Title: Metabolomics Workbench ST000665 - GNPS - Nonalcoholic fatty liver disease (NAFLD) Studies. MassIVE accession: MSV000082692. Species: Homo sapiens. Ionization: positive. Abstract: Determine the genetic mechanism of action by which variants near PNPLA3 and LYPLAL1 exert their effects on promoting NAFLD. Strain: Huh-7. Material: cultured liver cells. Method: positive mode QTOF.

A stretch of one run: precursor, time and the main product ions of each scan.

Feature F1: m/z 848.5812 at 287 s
[184.073]=13
[349.275]=2
[385.272]=2
[665.508]=4
[707.521]=1
[789.501]=5
[790.572]=1
[813.498]=1
[830.565]=45
[848.577]=100

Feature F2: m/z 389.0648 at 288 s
[116.968]=30
[134.978]=5
[152.989]=2
[195.036]=100
[329.009]=1
[371.055]=18
[389.066]=6

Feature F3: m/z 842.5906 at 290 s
[184.073]=14
[700.456]=3
[701.535]=1
[742.504]=1
[784.543]=2
[806.578]=1
[821.964]=1
[824.581]=13
[839.880]=1
[842.591]=100

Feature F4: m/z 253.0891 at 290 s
[59.063]=44
[88.937]=3
[114.953]=3
[116.968]=73
[134.979]=6
[152.989]=3
[195.036]=100
[253.089]=12

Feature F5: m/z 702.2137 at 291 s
[223.063]=12
[267.000]=15
[281.051]=16
[341.016]=28
[355.070]=62
[371.100]=55
[429.086]=34
[445.120]=42
[667.177]=14
[702.208]=100

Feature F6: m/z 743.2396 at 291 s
[59.063]=16
[184.075]=6
[339.282]=8
[583.464]=5
[584.477]=53
[602.482]=40
[683.506]=11
[724.502]=9
[725.488]=69
[743.242]=100

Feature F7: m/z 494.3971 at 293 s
[62.060]=3
[116.964]=5
[121.106]=3
[184.071]=11
[195.043]=8
[476.380]=8
[476.393]=16
[477.313]=5
[494.398]=100

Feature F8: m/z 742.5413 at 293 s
[184.072]=2
[203.180]=3
[227.181]=3
[339.290]=19
[341.306]=2
[559.490]=4
[583.473]=76
[601.482]=45
[683.480]=2
[724.490]=100

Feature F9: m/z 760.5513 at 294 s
[184.074]=18
[339.291]=1
[341.304]=2
[601.520]=42
[619.517]=2
[619.555]=1
[702.519]=1
[742.454]=1
[742.540]=31
[760.560]=100

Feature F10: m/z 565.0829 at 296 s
[116.968]=4
[192.900]=1
[195.036]=24
[268.948]=3
[295.001]=2
[310.997]=4
[329.007]=14
[353.051]=3
[371.055]=100
[565.086]=8

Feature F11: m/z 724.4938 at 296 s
[184.071]=4
[203.182]=2
[227.185]=2
[311.249]=1
[339.289]=7
[535.470]=11
[541.423]=7
[583.473]=28
[665.413]=4
[724.488]=100

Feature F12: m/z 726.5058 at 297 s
[184.073]=14
[339.288]=4
[341.305]=4
[341.327]=1
[537.499]=1
[543.434]=2
[585.486]=34
[673.511]=2
[691.491]=1
[726.500]=100

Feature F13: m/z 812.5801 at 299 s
[184.073]=21
[313.275]=11
[385.275]=11
[623.502]=2
[629.509]=2
[753.476]=2
[777.505]=3
[794.568]=76
[795.517]=5
[812.575]=100

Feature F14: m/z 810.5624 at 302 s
[184.073]=11
[625.521]=3
[627.461]=1
[627.496]=1
[651.529]=4
[669.535]=1
[751.497]=3
[792.481]=1
[792.552]=16
[810.559]=100

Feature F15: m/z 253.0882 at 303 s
[59.063]=46
[88.937]=3
[114.953]=3
[116.968]=77
[134.978]=6
[152.986]=2
[195.036]=100
[253.088]=13

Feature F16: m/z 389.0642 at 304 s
[116.968]=29
[134.979]=4
[152.989]=2
[195.036]=100
[329.007]=1
[371.055]=20
[389.066]=6

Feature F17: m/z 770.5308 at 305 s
[184.073]=13
[327.287]=2
[339.288]=3
[576.493]=1
[587.466]=4
[611.502]=20
[629.519]=5
[711.453]=5
[752.521]=33
[770.533]=100

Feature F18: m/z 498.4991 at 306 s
[198.184]=9
[226.217]=20
[243.243]=8
[253.260]=6
[254.246]=20
[271.274]=9
[282.278]=9
[311.258]=9
[453.440]=100
[498.496]=9

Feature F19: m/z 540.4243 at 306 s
[226.219]=13
[243.243]=7
[253.263]=6
[254.247]=14
[270.277]=8
[271.274]=6
[282.276]=7
[299.308]=5
[453.439]=100
[540.427]=53

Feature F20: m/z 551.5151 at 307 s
[254.247]=15
[268.224]=7
[282.275]=12
[295.276]=9
[296.262]=5
[313.285]=7
[323.311]=9
[324.296]=6
[341.315]=6
[551.512]=100

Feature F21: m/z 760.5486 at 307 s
[184.073]=25
[339.286]=1
[496.339]=1
[601.518]=42
[619.520]=4
[702.508]=4
[740.166]=1
[742.536]=68
[760.550]=100

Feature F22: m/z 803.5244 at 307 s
[125.000]=1
[184.073]=39
[185.076]=7
[339.284]=2
[644.527]=4
[662.539]=2
[767.537]=2
[784.573]=2
[785.583]=100
[803.521]=4

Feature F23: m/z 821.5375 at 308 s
[184.073]=4
[339.289]=11
[385.274]=7
[637.476]=2
[638.479]=9
[680.489]=1
[761.471]=2
[762.477]=18
[803.511]=2
[821.544]=100

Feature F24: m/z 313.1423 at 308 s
[59.065]=13
[91.056]=96
[100.112]=7
[118.085]=15
[149.024]=100
[205.086]=36
[222.122]=6
[239.066]=2
[296.184]=21
[313.146]=39

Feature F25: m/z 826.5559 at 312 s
[184.073]=25
[327.290]=2
[385.273]=2
[808.585]=100
[809.528]=1

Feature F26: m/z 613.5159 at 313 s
[59.062]=23
[116.969]=3
[195.037]=32
[313.272]=6
[314.272]=9
[419.355]=6
[578.454]=7
[578.478]=5
[596.498]=10
[613.510]=100

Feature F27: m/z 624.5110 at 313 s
[296.253]=8
[311.258]=70
[327.251]=9
[337.297]=7
[339.288]=8
[571.464]=12
[579.539]=15
[589.478]=82
[607.499]=31
[624.517]=100

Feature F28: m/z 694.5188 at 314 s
[184.074]=8
[448.780]=4
[474.468]=9
[492.476]=9
[579.536]=14
[641.531]=3
[654.410]=2
[664.978]=6
[677.510]=4
[694.520]=100

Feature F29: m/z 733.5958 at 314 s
[184.074]=35
[574.494]=1
[592.505]=3
[657.530]=2
[675.543]=100

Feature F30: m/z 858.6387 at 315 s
[184.074]=15
[624.509]=2
[673.513]=2
[781.560]=1
[782.565]=15
[798.498]=2
[800.579]=100
[840.574]=4
[840.620]=1
[841.500]=2

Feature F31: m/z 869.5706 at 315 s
[184.074]=21
[657.534]=1
[675.543]=100
[869.571]=26

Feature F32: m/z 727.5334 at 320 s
[184.074]=48
[339.289]=8
[340.296]=7
[538.479]=6
[538.496]=11
[544.473]=12
[585.490]=7
[586.491]=100
[598.488]=8
[668.463]=17

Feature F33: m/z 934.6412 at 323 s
[471.236]=5
[527.301]=9
[581.237]=5
[637.299]=7
[693.366]=11
[731.415]=6
[740.524]=5
[749.426]=18
[805.492]=7
[934.641]=100

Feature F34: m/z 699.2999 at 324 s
[184.075]=100
[516.461]=19
[558.464]=15
[640.472]=67
[678.488]=30
[678.513]=16
[679.501]=17
[679.538]=17
[697.506]=18
[697.526]=22

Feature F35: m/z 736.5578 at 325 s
[184.073]=16
[311.259]=10
[328.265]=1
[340.299]=1
[341.296]=1
[595.472]=100
[678.506]=63

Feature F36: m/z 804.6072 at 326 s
[184.073]=19
[185.077]=1
[645.493]=1
[645.537]=1
[663.499]=4
[746.550]=1
[761.475]=1
[786.506]=1
[786.596]=24
[804.608]=100

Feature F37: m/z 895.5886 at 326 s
[184.074]=20
[701.560]=100
[723.546]=1
[895.584]=25

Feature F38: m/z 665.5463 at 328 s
[59.063]=14
[133.086]=2
[184.072]=2
[541.479]=4
[550.487]=4
[566.549]=2
[630.474]=2
[630.498]=2
[656.904]=4
[665.543]=100

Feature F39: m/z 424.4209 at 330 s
[59.062]=100
[133.085]=4
[149.022]=6
[239.149]=7
[355.253]=4
[364.257]=9
[364.771]=5
[368.236]=4
[407.337]=3
[424.423]=40

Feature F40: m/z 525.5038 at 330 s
[59.062]=22
[283.229]=8
[284.230]=5
[405.307]=13
[465.322]=5
[490.397]=9
[507.349]=5
[508.424]=4
[508.450]=8
[525.508]=100

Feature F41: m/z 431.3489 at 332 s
[116.968]=4
[151.074]=2
[165.090]=3
[166.094]=3
[167.070]=11
[195.035]=17
[207.103]=2
[237.083]=24
[403.355]=2
[431.353]=100

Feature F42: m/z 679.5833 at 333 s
[125.000]=2
[184.073]=100
[185.077]=25
[186.078]=7
[549.484]=2
[550.491]=34
[580.551]=2
[677.333]=1

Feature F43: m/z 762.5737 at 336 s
[184.074]=23
[603.532]=1
[621.487]=6
[702.263]=1
[704.522]=100
[762.569]=32

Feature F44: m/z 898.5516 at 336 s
[184.074]=13
[704.522]=100
[898.550]=24

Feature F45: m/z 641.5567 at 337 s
[59.063]=40
[59.072]=7
[195.036]=100
[271.267]=6
[353.309]=4
[368.262]=4
[371.054]=8
[606.485]=68
[624.488]=7
[624.517]=5

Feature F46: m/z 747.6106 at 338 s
[184.073]=39
[588.505]=1
[689.559]=100
[729.586]=1
[747.604]=36

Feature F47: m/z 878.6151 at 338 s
[184.073]=7
[313.274]=5
[536.505]=1
[601.518]=100
[860.612]=3
[861.548]=14

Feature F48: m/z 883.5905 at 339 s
[184.073]=21
[283.020]=2
[601.516]=2
[623.503]=2
[689.557]=100
[825.583]=2

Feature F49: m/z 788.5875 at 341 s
[184.074]=20
[603.526]=2
[647.497]=2
[730.538]=100
[770.567]=2
[788.586]=32

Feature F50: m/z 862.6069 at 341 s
[184.074]=13
[602.524]=5
[626.524]=2
[786.599]=1
[802.489]=2
[804.554]=100
[862.604]=23

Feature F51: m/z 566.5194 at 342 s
[59.063]=28
[195.032]=4
[262.251]=4
[310.999]=4
[371.043]=4
[372.061]=9
[467.435]=3
[467.470]=9
[548.526]=8
[566.524]=100

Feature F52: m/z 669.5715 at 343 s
[59.063]=15
[313.270]=6
[339.284]=7
[378.263]=4
[451.326]=4
[492.381]=6
[616.492]=10
[616.522]=3
[634.510]=9
[669.568]=100

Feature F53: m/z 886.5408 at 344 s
[184.073]=15
[692.523]=100
[701.554]=5
[810.599]=5
[828.613]=10
[886.549]=38

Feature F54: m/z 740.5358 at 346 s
[184.073]=14
[551.501]=100
[557.452]=9
[599.499]=20
[681.443]=12
[723.518]=7
[730.533]=14
[731.538]=26
[732.541]=24
[733.549]=7

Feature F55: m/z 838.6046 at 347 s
[184.073]=16
[625.519]=1
[651.534]=3
[652.537]=5
[653.539]=31
[697.509]=6
[780.551]=100
[804.556]=1
[820.584]=4

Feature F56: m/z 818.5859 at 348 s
[184.074]=17
[339.290]=44
[365.306]=46
[629.547]=5
[719.545]=5
[731.543]=19
[760.578]=5
[800.610]=7
[801.565]=17
[818.581]=100

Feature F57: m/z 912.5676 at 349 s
[184.074]=16
[627.536]=2
[718.538]=100
[730.541]=2
[854.569]=35
[912.569]=35

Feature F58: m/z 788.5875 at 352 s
[184.074]=20
[603.535]=17
[647.502]=2
[730.537]=100
[770.566]=6
[788.582]=30

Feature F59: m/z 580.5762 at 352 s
[225.233]=4
[226.218]=10
[243.244]=5
[254.248]=7
[281.296]=7
[282.281]=17
[299.307]=7
[310.313]=4
[481.470]=100
[580.569]=66

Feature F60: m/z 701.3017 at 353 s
[125.002]=3
[184.073]=100
[340.295]=1
[559.476]=3
[560.474]=37
[560.510]=2
[666.531]=3
[683.529]=1
[699.313]=3

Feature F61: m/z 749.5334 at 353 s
[184.075]=53
[185.075]=5
[494.321]=8
[496.345]=5
[497.343]=14
[577.519]=100
[691.581]=35
[730.536]=9
[730.571]=8
[731.532]=6

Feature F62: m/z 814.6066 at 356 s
[184.072]=18
[341.304]=2
[342.308]=3
[343.310]=1
[627.534]=7
[628.535]=12
[629.541]=53
[673.512]=3
[756.553]=100
[796.587]=2

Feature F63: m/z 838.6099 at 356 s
[184.073]=14
[651.528]=1
[652.537]=2
[653.541]=14
[697.523]=1
[780.553]=100

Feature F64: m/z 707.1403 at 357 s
[86.097]=2
[125.000]=4
[184.073]=100
[185.076]=34
[186.077]=24
[187.080]=4
[688.581]=2
[703.585]=2
[704.315]=1
[705.312]=2

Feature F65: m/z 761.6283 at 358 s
[184.073]=32
[703.574]=100

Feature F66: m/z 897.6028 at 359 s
[184.073]=21
[703.574]=100
[897.603]=19

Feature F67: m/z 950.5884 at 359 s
[184.073]=11
[756.552]=100
[950.580]=26

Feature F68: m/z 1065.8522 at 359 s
[184.074]=18
[542.503]=5
[666.476]=9
[666.497]=10
[703.574]=100
[704.571]=10
[725.556]=81
[725.603]=3
[753.528]=6
[1065.849]=31

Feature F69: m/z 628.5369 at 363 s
[311.258]=47
[313.274]=29
[337.274]=12
[339.290]=56
[340.293]=3
[341.304]=4
[575.501]=100
[593.512]=50
[611.522]=18
[628.541]=46

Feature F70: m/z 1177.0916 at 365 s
[369.352]=100
[386.380]=4
[387.365]=2
[404.389]=97
[790.739]=46
[1177.105]=2

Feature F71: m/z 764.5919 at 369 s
[184.074]=2
[328.263]=1
[337.275]=4
[339.290]=11
[621.504]=2
[623.501]=100
[706.537]=11
[762.074]=1

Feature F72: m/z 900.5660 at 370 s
[184.074]=14
[705.602]=2
[706.536]=100
[732.552]=5
[754.543]=1
[900.567]=29

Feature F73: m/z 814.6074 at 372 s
[184.073]=5
[341.305]=1
[627.531]=1
[629.548]=100
[673.514]=10
[754.527]=2
[756.551]=29

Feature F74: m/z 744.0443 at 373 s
[125.000]=2
[184.074]=100
[571.472]=4
[572.471]=3
[695.460]=5
[696.468]=4
[732.553]=30
[733.555]=26
[742.179]=1
[744.046]=5

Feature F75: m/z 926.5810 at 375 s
[184.074]=12
[732.554]=100
[926.582]=21

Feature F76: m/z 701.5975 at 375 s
[264.268]=29
[265.271]=23
[282.278]=3
[283.280]=3
[503.501]=13
[505.514]=3
[520.509]=9
[521.511]=45
[539.521]=7
[683.563]=100

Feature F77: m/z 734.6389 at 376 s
[86.097]=3
[125.000]=8
[184.073]=100
[185.076]=59
[186.078]=35
[497.342]=2
[498.345]=2
[720.550]=2
[732.203]=12
[732.552]=4

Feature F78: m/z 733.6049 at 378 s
[86.098]=5
[125.000]=11
[184.073]=100
[184.852]=6
[184.867]=3
[184.963]=6
[185.075]=40
[496.338]=3
[497.344]=5
[731.209]=16

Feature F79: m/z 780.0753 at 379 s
[184.073]=76
[185.077]=7
[575.501]=4
[597.484]=15
[721.476]=20
[732.557]=5
[733.559]=6
[758.568]=53
[759.571]=100
[760.577]=42

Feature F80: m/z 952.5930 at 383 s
[184.073]=11
[758.570]=100
[952.597]=23

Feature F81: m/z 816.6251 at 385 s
[184.074]=16
[629.552]=1
[630.556]=3
[631.559]=11
[675.532]=4
[758.570]=100
[808.589]=1

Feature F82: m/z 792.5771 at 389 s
[184.073]=4
[607.557]=2
[609.483]=1
[649.516]=10
[650.522]=17
[651.525]=100
[734.560]=1
[758.567]=5
[759.573]=3
[784.582]=2

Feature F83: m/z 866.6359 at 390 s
[184.073]=12
[625.515]=3
[626.524]=10
[630.564]=1
[681.578]=2
[766.533]=2
[767.542]=12
[806.494]=1
[808.583]=100
[866.638]=17

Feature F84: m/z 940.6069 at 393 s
[184.073]=11
[746.569]=100

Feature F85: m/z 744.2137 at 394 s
[184.074]=6
[601.519]=12
[602.522]=48
[603.526]=100

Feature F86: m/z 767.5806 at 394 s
[203.181]=2
[339.291]=16
[340.294]=14
[624.520]=3
[625.520]=29
[626.521]=100
[627.574]=3
[627.953]=2
[628.164]=6
[765.081]=3

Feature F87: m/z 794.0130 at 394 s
[184.073]=47
[185.078]=12
[652.538]=100
[653.534]=14
[735.503]=11
[735.570]=14
[774.591]=9
[784.585]=60
[785.590]=87
[786.593]=32

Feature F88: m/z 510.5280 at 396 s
[226.217]=69
[227.220]=41
[254.249]=99
[255.251]=75
[282.283]=100
[283.283]=91
[300.311]=25
[310.313]=81
[311.315]=84
[328.340]=25

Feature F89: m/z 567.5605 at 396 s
[59.063]=19
[295.226]=4
[296.229]=7
[297.243]=6
[298.247]=5
[311.260]=16
[312.260]=19
[509.502]=6
[532.445]=20
[567.557]=100

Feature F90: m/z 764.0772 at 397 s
[164.009]=4
[184.074]=24
[579.534]=29
[601.519]=9
[623.504]=100
[626.518]=5
[721.476]=11
[747.567]=8
[758.571]=9
[759.592]=6

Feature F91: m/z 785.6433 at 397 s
[86.098]=4
[125.000]=8
[166.062]=1
[184.073]=100
[184.963]=4
[185.076]=39
[496.340]=1
[497.343]=2
[602.520]=2
[783.068]=15

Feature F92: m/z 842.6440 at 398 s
[184.073]=13
[602.522]=1
[657.574]=2
[701.549]=3
[743.547]=1
[784.584]=100
[842.632]=21

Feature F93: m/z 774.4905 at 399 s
[125.000]=3
[184.074]=100
[185.077]=35
[186.078]=13
[734.572]=3
[735.572]=2
[746.569]=7
[747.574]=4
[772.112]=5
[772.583]=2

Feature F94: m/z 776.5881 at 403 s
[184.074]=16
[185.077]=6
[186.079]=5
[577.519]=3
[613.519]=4
[635.505]=6
[733.476]=3
[734.568]=7
[761.590]=2
[776.595]=100

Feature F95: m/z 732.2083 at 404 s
[125.000]=2
[184.074]=100
[185.076]=5
[589.520]=4
[590.520]=15
[591.526]=36
[730.212]=2

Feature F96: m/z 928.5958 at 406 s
[184.074]=13
[358.071]=1
[373.089]=2
[734.570]=100
[760.559]=2
[760.592]=2
[928.593]=28

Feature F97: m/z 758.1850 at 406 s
[124.999]=2
[184.073]=100
[185.077]=4
[616.521]=2
[617.532]=2
[734.568]=3
[735.572]=3
[736.573]=3
[737.579]=2
[756.552]=3

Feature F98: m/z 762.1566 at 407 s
[86.098]=3
[125.000]=7
[166.063]=1
[184.074]=100
[185.076]=33
[186.078]=6
[497.343]=1
[759.145]=4
[760.135]=3
[760.587]=1

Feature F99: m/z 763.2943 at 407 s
[86.097]=2
[125.000]=4
[184.074]=100
[185.077]=39
[186.078]=25
[187.081]=3
[748.585]=5
[760.585]=6
[761.146]=4
[761.591]=2

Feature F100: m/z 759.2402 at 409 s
[124.997]=2
[184.073]=100
[185.077]=13
[573.492]=3
[578.522]=2
[734.571]=5
[735.565]=5
[756.537]=3
[757.529]=4
[757.560]=2
